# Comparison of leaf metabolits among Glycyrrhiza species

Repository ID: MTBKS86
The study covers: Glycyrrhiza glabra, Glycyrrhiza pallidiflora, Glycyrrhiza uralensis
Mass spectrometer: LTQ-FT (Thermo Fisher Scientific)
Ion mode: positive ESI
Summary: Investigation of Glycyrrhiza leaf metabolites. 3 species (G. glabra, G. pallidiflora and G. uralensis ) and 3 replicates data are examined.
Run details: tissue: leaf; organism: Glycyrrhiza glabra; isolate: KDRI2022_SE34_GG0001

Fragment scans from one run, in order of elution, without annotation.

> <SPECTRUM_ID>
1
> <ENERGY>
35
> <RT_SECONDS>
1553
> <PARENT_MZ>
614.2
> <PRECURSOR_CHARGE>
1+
196.1=3
290.7=4
328.2=3
329.3=4
337.5=4
347.5=4
365.8=10
369.7=5
388.3=3
389.3=3
398.3=10
399.2=15
400.3=7
401.5=9
402.3=7
403.1=3
420.2=49
438.2=100
449.3=11
450.3=8
451.2=27
452.3=24
453.4=10
516.1=3
528.5=3
532.9=6
540.7=5
561.5=3
566.8=5
578.2=9
581.4=7
587.3=5
595.5=7
596.2=47
599.3=4
605.2=5

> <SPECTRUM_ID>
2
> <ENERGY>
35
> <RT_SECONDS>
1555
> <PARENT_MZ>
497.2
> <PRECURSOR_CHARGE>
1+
289.2=7
435.2=7
453.2=22
461.2=6
479.2=100

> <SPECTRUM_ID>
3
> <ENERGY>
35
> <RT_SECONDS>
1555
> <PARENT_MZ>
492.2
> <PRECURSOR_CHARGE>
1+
175.1=46
191.2=3
231.2=7
257.1=25
258.2=24
296.1=4
297.3=3
330.2=9
331.0=2
402.2=11
411.3=100
412.6=2
421.3=2
427.1=2
429.3=29
430.5=3
439.2=40
448.1=2
457.2=9
474.1=40
475.3=2
483.4=5

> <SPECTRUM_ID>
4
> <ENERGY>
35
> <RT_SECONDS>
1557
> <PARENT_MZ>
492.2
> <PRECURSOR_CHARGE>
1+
173.3=5
175.2=78
191.2=9
209.1=4
231.1=4
257.2=36
258.2=32
296.2=6
297.0=5
301.1=4
330.4=8
331.2=4
393.1=3
402.1=7
411.4=97
421.1=4
428.2=2
429.3=21
430.2=3
431.2=5
432.4=2
439.1=100
447.9=3
448.7=4
457.2=8
464.4=4
473.2=6
474.1=71
475.1=3
483.5=8

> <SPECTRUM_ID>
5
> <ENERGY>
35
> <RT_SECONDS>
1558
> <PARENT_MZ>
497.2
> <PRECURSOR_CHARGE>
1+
289.1=6
435.3=6
453.2=20
461.3=7
479.2=100

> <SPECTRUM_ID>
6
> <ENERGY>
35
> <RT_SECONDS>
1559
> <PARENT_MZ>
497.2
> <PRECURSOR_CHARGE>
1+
289.1=6
435.2=6
453.3=20
461.2=6
479.2=100

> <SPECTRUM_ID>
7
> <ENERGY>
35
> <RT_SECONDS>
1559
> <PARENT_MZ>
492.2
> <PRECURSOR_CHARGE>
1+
173.2=6
175.2=100
191.2=6
209.2=6
257.2=42
258.2=31
296.6=2
302.1=5
330.2=5
331.1=4
345.1=2
378.0=3
403.0=4
411.3=41
417.2=2
421.3=3
428.5=2
429.1=12
430.3=2
439.2=98
446.2=2
448.0=2
456.1=3
457.1=16
465.6=3
474.0=82
475.2=6

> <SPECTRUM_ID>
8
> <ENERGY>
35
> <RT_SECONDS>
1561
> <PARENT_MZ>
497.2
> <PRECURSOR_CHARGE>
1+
289.1=6
435.3=6
453.2=19
461.2=6
479.2=100

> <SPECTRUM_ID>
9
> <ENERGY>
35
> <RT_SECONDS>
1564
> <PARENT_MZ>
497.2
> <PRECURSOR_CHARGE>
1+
289.1=6
435.2=7
453.2=21
461.2=6
479.2=100

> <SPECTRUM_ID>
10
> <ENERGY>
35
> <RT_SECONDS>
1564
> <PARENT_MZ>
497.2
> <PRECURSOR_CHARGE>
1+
289.1=6
435.2=6
453.3=20
461.3=6
479.2=100

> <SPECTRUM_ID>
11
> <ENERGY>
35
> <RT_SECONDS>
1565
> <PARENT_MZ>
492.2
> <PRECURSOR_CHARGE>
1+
175.2=97
191.0=9
209.1=53
257.2=63
258.2=83
302.2=7
316.2=4
316.8=5
322.5=4
330.2=4
331.1=4
373.4=6
391.0=4
392.0=6
400.3=4
403.0=6
404.5=6
409.4=4
410.5=8
411.3=13
417.1=4
426.9=5
429.1=8
430.3=4
431.1=6
438.6=5
439.2=72
446.2=6
447.3=4
448.3=18
457.0=16
464.3=4
474.1=100
475.1=7
483.1=4
483.8=6

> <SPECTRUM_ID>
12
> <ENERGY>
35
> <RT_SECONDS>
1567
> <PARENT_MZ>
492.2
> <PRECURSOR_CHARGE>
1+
175.1=66
209.2=71
257.2=98
258.2=100
273.2=6
286.0=5
316.4=9
317.2=5
329.2=5
330.1=11
331.1=17
345.4=6
361.3=8
402.4=8
404.7=11
409.4=5
410.4=13
411.3=15
417.6=8
421.1=7
429.2=5
430.2=4
431.3=7
433.4=5
439.2=67
443.5=6
445.9=4
447.3=6
448.3=14
457.2=11
463.9=11
469.9=6
474.1=80
475.1=12
483.1=10
484.2=6

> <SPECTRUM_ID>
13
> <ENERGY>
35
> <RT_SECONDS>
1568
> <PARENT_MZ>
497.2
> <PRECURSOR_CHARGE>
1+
289.1=7
435.2=6
453.3=21
461.3=7
479.2=100

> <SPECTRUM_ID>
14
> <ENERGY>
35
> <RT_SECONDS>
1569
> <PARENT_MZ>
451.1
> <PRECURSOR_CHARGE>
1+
257.3=9
259.2=5
271.0=23
287.1=29
289.1=100
295.1=8
312.8=17
331.1=29
336.8=12
338.2=6
349.1=10
353.2=9
354.9=7
362.2=5
367.2=8
369.9=18
373.0=20
382.4=11
383.2=5
385.1=8
387.3=11
391.2=24
396.8=8
398.7=7
403.2=21
404.6=12
405.2=46
407.2=31
409.2=22
415.1=11
422.8=6
426.6=7
433.1=89
434.0=12
436.8=11
442.2=20

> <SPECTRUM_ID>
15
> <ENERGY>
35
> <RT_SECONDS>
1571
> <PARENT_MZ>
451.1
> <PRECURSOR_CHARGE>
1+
259.1=6
271.1=19
273.0=5
287.1=16
288.9=90
303.3=8
304.1=4
305.2=4
311.5=5
312.8=18
317.6=4
331.1=19
349.1=8
353.2=12
361.0=15
369.5=4
373.0=6
375.2=6
378.2=8
379.0=9
383.2=13
387.2=8
388.3=5
391.1=18
393.0=9
403.2=8
405.2=28
407.3=33
408.5=7
409.3=8
415.1=15
423.1=14
427.1=8
433.1=100
437.2=4
442.4=8

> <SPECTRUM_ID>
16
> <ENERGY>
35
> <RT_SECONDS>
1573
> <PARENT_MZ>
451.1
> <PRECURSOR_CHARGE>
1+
203.3=8
271.0=15
287.1=14
288.3=23
289.2=94
305.1=6
313.1=17
319.3=7
325.2=13
330.9=39
337.3=9
340.1=6
341.3=7
349.1=11
353.3=6
354.7=6
361.2=7
363.2=9
365.2=5
369.6=25
372.9=7
375.9=6
379.0=6
383.1=14
389.2=6
391.1=9
394.4=5
397.0=13
403.2=7
405.1=46
407.2=42
415.1=12
421.3=10
433.2=100
434.3=13
442.0=15

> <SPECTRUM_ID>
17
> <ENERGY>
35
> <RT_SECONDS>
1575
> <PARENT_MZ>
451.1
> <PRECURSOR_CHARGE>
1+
193.1=9
243.1=6
271.3=12
273.1=8
287.1=24
288.4=10
289.1=85
305.3=9
313.1=7
331.0=33
336.7=7
345.1=10
349.2=7
353.5=7
361.1=7
363.2=8
369.6=27
370.5=10
378.6=6
383.0=19
387.3=15
391.1=9
393.2=8
397.0=6
405.1=21
407.2=40
415.1=15
417.4=6
419.1=7
421.0=14
422.3=7
423.4=7
432.6=6
433.3=100
441.7=24
442.7=12

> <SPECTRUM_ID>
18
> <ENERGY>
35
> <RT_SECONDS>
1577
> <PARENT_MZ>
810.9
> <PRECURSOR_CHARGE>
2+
308.2=2
538.3=2
666.1=14
679.8=29
680.5=26
722.7=13
727.7=5
728.4=3
736.6=100
737.5=8
787.9=8
788.5=10
792.8=3
793.4=6
794.2=2
801.7=4
994.4=3
1065.5=7
1066.5=3
1164.5=18
1165.6=8
1166.6=2
1221.6=7
1222.6=3

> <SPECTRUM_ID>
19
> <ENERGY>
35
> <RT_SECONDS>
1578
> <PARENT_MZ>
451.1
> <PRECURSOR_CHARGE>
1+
193.1=6
271.1=6
287.1=13
288.2=5
289.2=44
303.2=6
303.9=4
304.9=10
311.2=5
313.1=7
315.3=4
331.1=18
337.3=7
349.2=13
353.2=9
365.8=7
369.3=9
370.0=11
375.3=11
378.8=6
383.2=12
385.1=5
389.1=5
391.1=12
393.2=16
397.2=6
403.2=6
405.1=13
407.2=31
409.2=10
415.2=11
416.6=8
429.2=5
433.1=100
434.2=15
441.7=13

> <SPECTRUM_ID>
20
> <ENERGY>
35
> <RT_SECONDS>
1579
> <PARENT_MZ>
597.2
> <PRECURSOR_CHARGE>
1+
411.3=4
433.2=2
435.2=7
436.4=2
441.0=10
459.1=19
477.1=9
483.0=3
507.0=4
516.1=6
524.8=3
535.1=3
537.1=5
541.1=2
543.3=19
552.4=2
553.2=6
561.1=79
567.1=5
579.0=100

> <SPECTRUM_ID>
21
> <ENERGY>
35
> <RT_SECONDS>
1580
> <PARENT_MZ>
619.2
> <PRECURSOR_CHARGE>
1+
455.1=11
473.1=15
481.1=5
499.2=12
511.2=4
529.2=6
565.2=6
583.2=28
601.2=100

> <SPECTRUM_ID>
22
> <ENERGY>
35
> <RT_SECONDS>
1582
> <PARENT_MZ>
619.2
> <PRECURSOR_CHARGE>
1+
455.2=11
473.2=14
481.1=5
499.2=12
511.2=4
523.2=2
529.1=6
565.2=5
583.2=29
601.1=100

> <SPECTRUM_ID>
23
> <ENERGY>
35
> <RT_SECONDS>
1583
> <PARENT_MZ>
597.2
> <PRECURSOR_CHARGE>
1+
435.2=2
441.1=8
459.0=17
477.1=5
507.2=2
525.4=2
543.2=14
561.1=100
579.1=88

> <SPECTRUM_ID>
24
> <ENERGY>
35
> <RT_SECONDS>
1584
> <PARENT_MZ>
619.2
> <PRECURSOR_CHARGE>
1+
455.3=10
473.1=14
481.2=4
499.1=12
511.2=4
523.2=2
529.1=6
565.1=5
583.2=26
601.2=100

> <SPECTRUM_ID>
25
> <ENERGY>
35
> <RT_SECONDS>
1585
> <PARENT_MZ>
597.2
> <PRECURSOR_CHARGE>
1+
417.2=2
441.1=8
459.2=17
477.0=8
483.1=2
507.1=2
525.0=4
543.2=16
561.1=100
579.1=89

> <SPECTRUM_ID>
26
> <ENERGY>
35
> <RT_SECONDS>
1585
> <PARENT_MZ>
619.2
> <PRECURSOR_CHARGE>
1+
455.2=12
457.3=2
473.2=15
481.1=4
499.2=12
511.1=5
529.1=6
565.2=5
583.2=27
601.2=100

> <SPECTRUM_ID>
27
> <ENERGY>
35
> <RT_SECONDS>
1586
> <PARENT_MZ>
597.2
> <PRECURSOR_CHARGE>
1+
417.1=2
441.2=8
459.2=18
477.0=6
507.0=3
525.1=5
543.2=18
561.2=100
579.1=88

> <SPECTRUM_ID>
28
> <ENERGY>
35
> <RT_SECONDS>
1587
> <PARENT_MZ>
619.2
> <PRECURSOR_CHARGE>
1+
455.2=10
457.2=3
473.1=14
481.1=4
499.2=11
511.2=4
523.2=2
529.2=6
565.2=5
583.2=27
601.2=100

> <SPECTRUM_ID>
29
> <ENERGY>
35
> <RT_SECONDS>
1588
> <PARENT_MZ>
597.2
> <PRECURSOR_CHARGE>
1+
441.1=11
459.1=18
477.0=6
525.0=5
543.2=17
561.2=96
579.1=100

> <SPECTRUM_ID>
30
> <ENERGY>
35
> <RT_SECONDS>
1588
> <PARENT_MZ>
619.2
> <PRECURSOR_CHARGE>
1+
455.2=10
457.2=5
473.2=15
481.2=4
499.2=12
511.2=4
523.1=2
529.1=6
565.2=4
583.2=28
601.2=100

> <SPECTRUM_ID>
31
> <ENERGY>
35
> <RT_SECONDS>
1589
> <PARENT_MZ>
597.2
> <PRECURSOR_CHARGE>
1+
435.2=5
441.2=13
459.1=30
477.1=3
495.1=3
507.0=4
512.9=2
516.2=2
521.2=2
525.2=2
543.3=14
553.2=7
560.6=5
561.2=93
565.8=2
579.0=100

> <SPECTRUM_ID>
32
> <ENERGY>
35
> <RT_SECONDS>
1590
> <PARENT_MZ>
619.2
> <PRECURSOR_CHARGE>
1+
455.1=11
457.1=7
473.2=16
481.1=5
499.2=11
511.2=5
523.2=2
529.2=6
565.3=5
583.2=27
601.2=100

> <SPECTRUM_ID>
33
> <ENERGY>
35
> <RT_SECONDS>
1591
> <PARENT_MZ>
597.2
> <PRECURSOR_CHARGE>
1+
319.2=2
373.3=3
379.2=4
393.2=2
435.3=17
441.2=6
459.1=25
477.1=6
495.2=3
507.3=6
525.2=8
543.0=16
553.3=12
560.6=5
561.2=93
564.5=4
571.7=2
575.5=4
579.2=100
581.5=3

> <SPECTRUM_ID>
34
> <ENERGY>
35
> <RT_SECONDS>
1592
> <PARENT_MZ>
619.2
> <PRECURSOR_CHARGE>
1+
455.2=11
457.2=11
473.2=15
481.1=5
499.1=12
511.1=4
523.2=2
529.2=6
565.2=5
583.2=27
601.2=100

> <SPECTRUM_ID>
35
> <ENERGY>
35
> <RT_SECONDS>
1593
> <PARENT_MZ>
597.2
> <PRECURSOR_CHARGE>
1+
193.2=7
333.2=7
334.9=16
379.3=15
380.9=8
383.4=9
384.4=16
389.1=10
390.1=8
398.4=10
408.1=7
433.1=7
435.2=72
437.5=11
459.2=11
462.5=7
477.2=7
491.2=8
496.5=11
500.8=8
507.5=9
510.2=12
512.1=9
513.2=7
516.0=10
521.0=28
525.2=11
534.6=17
537.1=25
543.1=27
553.1=94
561.2=64
565.3=7
578.4=20
579.2=100
580.4=20

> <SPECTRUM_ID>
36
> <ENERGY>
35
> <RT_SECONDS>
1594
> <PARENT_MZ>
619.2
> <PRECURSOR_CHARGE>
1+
455.2=10
457.2=13
473.2=16
481.2=5
499.1=12
511.2=4
529.2=6
565.1=5
583.2=28
601.1=100

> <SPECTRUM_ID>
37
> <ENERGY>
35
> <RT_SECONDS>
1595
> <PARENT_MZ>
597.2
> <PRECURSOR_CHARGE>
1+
343.3=11
347.2=17
390.3=13
398.2=28
428.3=12
434.4=41
435.3=48
436.3=21
440.9=14
444.8=21
452.0=19
459.2=17
477.0=24
481.2=13
507.4=11
509.6=10
511.2=15
512.1=16
513.1=10
515.8=36
519.3=11
521.1=36
524.2=10
525.3=15
529.1=12
534.1=12
543.1=10
551.0=17
553.0=54
557.7=10
561.1=28
564.1=12
567.1=13
568.5=20
573.8=10
579.3=100

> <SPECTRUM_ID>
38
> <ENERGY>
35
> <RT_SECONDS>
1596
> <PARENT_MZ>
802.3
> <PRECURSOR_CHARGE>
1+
229.2=2
348.2=3
376.2=5
457.3=4
475.2=23
493.3=25
511.2=19
551.3=2
604.3=6
622.3=42
640.3=100
655.2=9
673.3=18
766.2=4
784.3=30

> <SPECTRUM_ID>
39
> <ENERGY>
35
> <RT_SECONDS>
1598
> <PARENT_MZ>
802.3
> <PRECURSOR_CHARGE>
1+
229.2=2
348.1=3
376.1=5
457.3=4
475.3=19
493.3=30
511.2=22
551.3=2
604.2=6
622.2=47
640.2=100
655.2=9
673.2=18
713.2=2
766.3=4
784.2=30

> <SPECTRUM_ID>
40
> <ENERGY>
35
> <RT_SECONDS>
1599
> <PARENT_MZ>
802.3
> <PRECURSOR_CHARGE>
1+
229.1=3
348.2=4
376.2=6
457.3=5
475.2=15
493.2=27
511.2=21
533.2=2
551.2=2
604.3=5
622.2=46
640.2=100
655.2=8
673.2=17
713.2=3
766.3=5
784.2=36
